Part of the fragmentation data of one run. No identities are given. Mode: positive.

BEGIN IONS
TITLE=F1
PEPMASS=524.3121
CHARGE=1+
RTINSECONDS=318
460.3146 100
524.3137 69
461.3179 17
345.2520 6
75.0266 5
217.1301 4
81.0703 3
107.0854 3
66.0114 3
362.1412 3
393.1611 3
180.1029 3
117.9405 2
117.9564 2
END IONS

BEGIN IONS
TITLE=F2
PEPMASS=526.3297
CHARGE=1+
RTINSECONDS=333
462.3304 100
526.3279 73
140.0681 13
463.3317 8
135.0794 7
227.2238 7
347.2664 7
420.2808 6
138.9435 6
END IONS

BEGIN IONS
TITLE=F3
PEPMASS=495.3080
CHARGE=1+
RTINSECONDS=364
495.3061 100
104.1070 13
184.0727 12
268.9828 6
375.2793 6
223.0552 5
END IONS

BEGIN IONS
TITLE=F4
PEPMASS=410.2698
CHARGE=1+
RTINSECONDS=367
410.2702 100
346.2721 41
347.2755 5
302.2447 3
222.1463 2
395.2481 2
364.2274 1
166.0836 1
150.0889 1
138.0529 1
276.2295 1
246.1828 1
192.1360 1
392.2232 1
END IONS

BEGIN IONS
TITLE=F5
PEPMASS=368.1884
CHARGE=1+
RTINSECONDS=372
309.1506 100
327.1622 66
307.1348 26
105.0699 17
90.9767 7
310.1534 5
350.1790 5
135.1173 5
325.1470 5
69.0706 4
255.1148 4
64.9184 3
72.0445 3
END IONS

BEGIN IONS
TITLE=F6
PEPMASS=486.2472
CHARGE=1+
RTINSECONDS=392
486.2454 100
443.2540 56
176.9919 10
86.0969 8
90.9768 7
145.9976 7
350.8910 6
450.1712 5
480.1060 5
444.2513 5
63.0416 4
END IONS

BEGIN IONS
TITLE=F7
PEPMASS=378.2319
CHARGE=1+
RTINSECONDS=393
337.2049 100
355.2166 42
319.1945 32
243.0902 20
338.2079 8
261.0986 6
320.2003 4
373.8282 2
356.2216 2
190.1334 2
182.1846 2
END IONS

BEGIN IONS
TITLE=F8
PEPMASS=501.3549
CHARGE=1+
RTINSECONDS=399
501.3546 100
136.0791 24
86.0966 17
118.0686 3
88.8959 2
169.8957 2
90.9770 2
END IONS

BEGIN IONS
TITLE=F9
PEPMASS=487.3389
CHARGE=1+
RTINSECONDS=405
487.3337 100
90.9767 14
428.0938 4
405.1437 4
391.0045 4
67.8867 3
END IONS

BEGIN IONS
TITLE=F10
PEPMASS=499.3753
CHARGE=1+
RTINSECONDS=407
90.9767 100
226.9516 99
126.0223 60
158.9642 55
296.3007 32
332.2635 31
298.9694 29
296.7571 28
208.8136 28
422.4704 27
173.0482 26
208.1048 25
END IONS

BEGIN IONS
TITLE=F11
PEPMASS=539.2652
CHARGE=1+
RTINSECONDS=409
539.2662 100
213.2667 8
447.2292 8
421.9902 7
355.2268 7
345.9630 7
199.7863 6
75.8763 5
END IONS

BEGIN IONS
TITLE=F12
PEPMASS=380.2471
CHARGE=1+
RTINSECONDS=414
339.2210 100
357.2317 60
321.2100 44
340.2253 11
375.2415 6
358.2334 5
380.2492 4
322.2148 4
123.0441 4
362.2369 3
END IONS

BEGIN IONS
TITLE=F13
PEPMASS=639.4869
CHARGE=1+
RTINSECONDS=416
339.2211 100
357.2316 70
321.2099 38
639.4879 11
340.2246 10
375.2421 7
358.2352 6
322.2134 4
380.2479 4
362.2380 2
END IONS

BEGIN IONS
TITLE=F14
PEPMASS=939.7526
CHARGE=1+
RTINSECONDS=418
339.2208 100
357.2314 91
639.4886 40
321.2094 40
375.2444 6
340.2233 6
358.2361 5
345.2401 4
559.7800 3
688.2953 3
640.4890 3
191.8320 3
130.0792 3
428.8679 3
END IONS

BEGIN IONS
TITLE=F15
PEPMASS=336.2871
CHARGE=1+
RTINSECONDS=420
336.2872 100
151.0965 21
89.0598 18
189.8464 5
220.9987 4
END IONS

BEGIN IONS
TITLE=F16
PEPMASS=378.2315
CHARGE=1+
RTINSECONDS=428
355.2159 100
337.2047 41
373.2251 13
356.2188 9
343.2224 6
378.2330 4
80.9480 4
338.2088 4
END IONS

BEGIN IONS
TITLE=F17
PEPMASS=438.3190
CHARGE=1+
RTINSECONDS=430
140.0682 100
215.0581 11
375.1849 11
373.1881 10
374.1905 9
271.0838 8
189.0062 4
203.0216 4
217.0536 3
74.0966 3
133.0854 3
273.0824 3
90.9763 2
339.1858 2
END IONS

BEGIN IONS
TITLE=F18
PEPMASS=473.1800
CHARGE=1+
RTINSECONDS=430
405.1917 100
343.2228 39
90.9766 12
406.1956 9
242.0308 8
143.9517 7
146.1171 6
56.9799 6
51.9198 5
END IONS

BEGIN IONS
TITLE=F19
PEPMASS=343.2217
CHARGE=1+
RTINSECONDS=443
343.2222 100
62.9822 20
163.0761 10
162.9074 7
161.0046 4
103.9953 4
88.9967 4
105.0332 4
60.0720 4
END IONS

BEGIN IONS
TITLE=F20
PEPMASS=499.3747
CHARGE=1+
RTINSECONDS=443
499.3758 100
90.9766 46
226.9515 34
158.9644 26
210.8822 7
98.9846 7
177.1021 7
213.0408 6
94.9130 6
166.8129 6
55.0352 5
54.0300 4
END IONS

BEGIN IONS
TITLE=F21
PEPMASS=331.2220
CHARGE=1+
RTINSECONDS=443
331.2228 100
62.9822 46
149.0597 22
95.0860 6
249.2395 5
END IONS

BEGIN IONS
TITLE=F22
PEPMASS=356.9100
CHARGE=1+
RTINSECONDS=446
90.9767 100
220.9346 45
288.9202 13
115.9643 5
161.9326 3
196.2057 3
100.0758 3
END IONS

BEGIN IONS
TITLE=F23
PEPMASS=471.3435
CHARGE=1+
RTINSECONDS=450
471.3438 100
321.2764 26
322.2802 9
456.2754 4
90.9765 2
328.2276 1
386.7079 1
455.8604 1
137.9962 1
200.9807 1
62.9051 1
145.8982 1
END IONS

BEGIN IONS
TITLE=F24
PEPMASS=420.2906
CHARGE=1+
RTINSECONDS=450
420.2917 100
90.9766 33
80.9480 21
94.0550 6
226.9539 6
396.1073 6
77.0527 5
161.9675 5
END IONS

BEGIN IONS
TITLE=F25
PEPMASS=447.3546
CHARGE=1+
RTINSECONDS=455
447.3561 100
136.0760 52
182.0815 48
165.0548 31
90.9768 14
184.8893 10
430.3427 9
158.9638 6
107.9669 6
361.7765 6
212.7839 6
61.9549 5
END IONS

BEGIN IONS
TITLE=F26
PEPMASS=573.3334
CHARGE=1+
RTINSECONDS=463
573.3334 100
301.0827 19
267.0955 14
242.0458 13
158.0243 7
195.0492 5
560.4616 4
357.7077 4
486.4496 4
194.0321 4
86.9524 3
51.0457 3
END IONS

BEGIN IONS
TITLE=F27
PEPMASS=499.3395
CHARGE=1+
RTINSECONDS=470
499.3341 100
90.9767 11
226.9520 8
158.9642 6
484.3041 2
401.9630 1
401.3243 1
75.0442 1
98.9841 1
277.2480 1
276.7450 1
257.1495 1
95.9303 1
71.0583 1
END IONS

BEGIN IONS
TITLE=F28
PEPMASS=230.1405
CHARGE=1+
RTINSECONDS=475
230.1401 100
184.8891 59
165.9621 27
148.0870 22
121.9728 17
136.9596 7
189.1134 6
118.9498 5
147.9533 5
59.0275 4
END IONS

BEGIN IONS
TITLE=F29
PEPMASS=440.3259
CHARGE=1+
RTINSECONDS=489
440.3268 100
90.9767 41
158.0335 11
399.2086 10
158.9646 8
135.1169 7
305.2810 7
350.2824 6
333.8850 6
164.8844 5
129.9883 5
65.9615 4
END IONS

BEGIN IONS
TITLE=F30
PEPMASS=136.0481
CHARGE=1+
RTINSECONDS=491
136.0488 100
91.0548 59
71.0294 54
74.0068 51
109.0761 47
END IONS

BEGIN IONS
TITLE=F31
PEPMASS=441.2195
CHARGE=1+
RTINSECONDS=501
373.2330 100
119.0080 82
374.2367 15
90.9767 5
299.1933 3
123.1170 3
161.1334 3
120.9398 3
228.7982 3
104.9924 2
64.9778 2
109.1015 2
68.0973 2
54.9808 2
END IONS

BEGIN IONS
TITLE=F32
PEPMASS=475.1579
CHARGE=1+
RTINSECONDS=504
90.9766 100
251.0477 22
363.1715 20
327.2266 20
307.1097 10
419.2372 8
276.9129 6
406.3288 6
313.3620 6
136.8767 5
189.1290 5
330.7761 5
59.9522 5
87.0700 5
END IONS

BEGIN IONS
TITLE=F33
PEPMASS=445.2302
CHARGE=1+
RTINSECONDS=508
377.2428 100
165.0914 15
90.9766 14
378.2458 12
69.0702 4
412.1324 3
166.0938 3
81.0700 3
177.8250 3
94.1204 2
END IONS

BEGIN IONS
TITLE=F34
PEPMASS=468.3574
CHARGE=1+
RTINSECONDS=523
468.3579 100
186.0656 15
305.2818 11
184.8889 2
84.9716 2
135.1736 2
355.7687 2
63.0318 2
END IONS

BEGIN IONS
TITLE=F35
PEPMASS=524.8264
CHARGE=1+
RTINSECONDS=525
184.8892 100
252.8763 70
320.8643 50
492.1358 8
517.9597 7
390.0820 7
520.0366 7
79.9204 7
372.4133 6
53.9449 5
END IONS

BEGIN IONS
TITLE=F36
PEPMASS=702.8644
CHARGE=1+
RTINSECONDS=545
226.9513 100
90.9768 52
158.9645 44
184.0733 13
362.9304 10
663.6080 8
244.8981 6
401.0262 6
124.9392 6
74.9562 5
66.0514 4
END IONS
